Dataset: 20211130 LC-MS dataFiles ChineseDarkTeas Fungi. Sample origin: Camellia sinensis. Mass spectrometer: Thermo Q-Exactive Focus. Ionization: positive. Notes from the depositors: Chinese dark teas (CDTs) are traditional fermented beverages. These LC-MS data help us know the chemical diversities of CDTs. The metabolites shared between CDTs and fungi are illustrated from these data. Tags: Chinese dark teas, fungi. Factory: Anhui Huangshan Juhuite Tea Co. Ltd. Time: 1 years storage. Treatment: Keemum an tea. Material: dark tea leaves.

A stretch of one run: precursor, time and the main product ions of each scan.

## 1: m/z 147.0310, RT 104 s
[147.0312:4]
[142.0256:13]
[128.9509:12]
[124.0151:100]
[122.0194:3]
[106.0043:3]
[99.0034:3]
[97.0078:7]
[78.9972:4]
[55.9349:6]

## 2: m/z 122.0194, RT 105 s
[122.0194:100]
[120.0237:1]
[104.0087:4]
[99.0034:13]
[97.0078:30]
[80.9927:3]
[78.9972:8]
[60.9868:3]

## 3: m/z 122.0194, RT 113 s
[122.0195:100]
[120.0237:1]
[104.0087:4]
[99.0035:13]
[97.0079:30]
[80.9927:4]
[78.9972:10]
[60.9868:4]

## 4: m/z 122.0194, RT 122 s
[122.0195:100]
[104.0086:3]
[99.0035:13]
[97.0078:27]
[80.9926:3]
[78.9972:10]
[60.9868:4]

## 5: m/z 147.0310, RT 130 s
[147.0312:3]
[142.0257:20]
[129.0202:3]
[128.9510:11]
[124.0151:100]
[122.0197:4]
[106.0042:4]
[99.0033:4]
[97.0078:10]
[78.9970:3]
[55.9349:5]

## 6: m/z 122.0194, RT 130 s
[122.0195:100]
[104.0085:4]
[99.0035:13]
[97.0078:27]
[80.9928:3]
[78.9972:9]
[60.9868:3]

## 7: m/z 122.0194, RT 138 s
[122.0195:100]
[104.0088:4]
[99.0035:12]
[97.0078:28]
[80.9928:3]
[78.9972:8]
[60.9869:4]

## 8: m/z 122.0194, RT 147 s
[122.0194:100]
[104.0086:3]
[99.0034:12]
[97.0078:28]
[80.9927:2]
[78.9972:9]
[60.9869:4]

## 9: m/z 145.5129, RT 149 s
[133.0173:10]
[120.0075:22]
[116.0019:4]
[115.0068:9]
[112.9997:6]
[111.0022:30]
[101.9973:16]
[97.9916:12]
[92.9917:3]
[92.9862:4]
[74.9756:5]
[68.9974:10]
[56.9652:100]
[55.0183:4]

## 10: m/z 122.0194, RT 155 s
[122.0194:100]
[104.0087:4]
[99.0035:15]
[97.0078:32]
[80.9928:3]
[78.9972:9]
[60.9867:3]

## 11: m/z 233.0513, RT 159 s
[210.0354:35]
[192.0251:8]
[164.0300:100]
[146.0191:3]
[84.9601:5]
[84.0446:69]

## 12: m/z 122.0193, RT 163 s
[122.0194:100]
[120.0239:1]
[104.0088:4]
[99.0035:13]
[97.0078:28]
[80.9927:3]
[78.9972:9]
[60.9868:4]
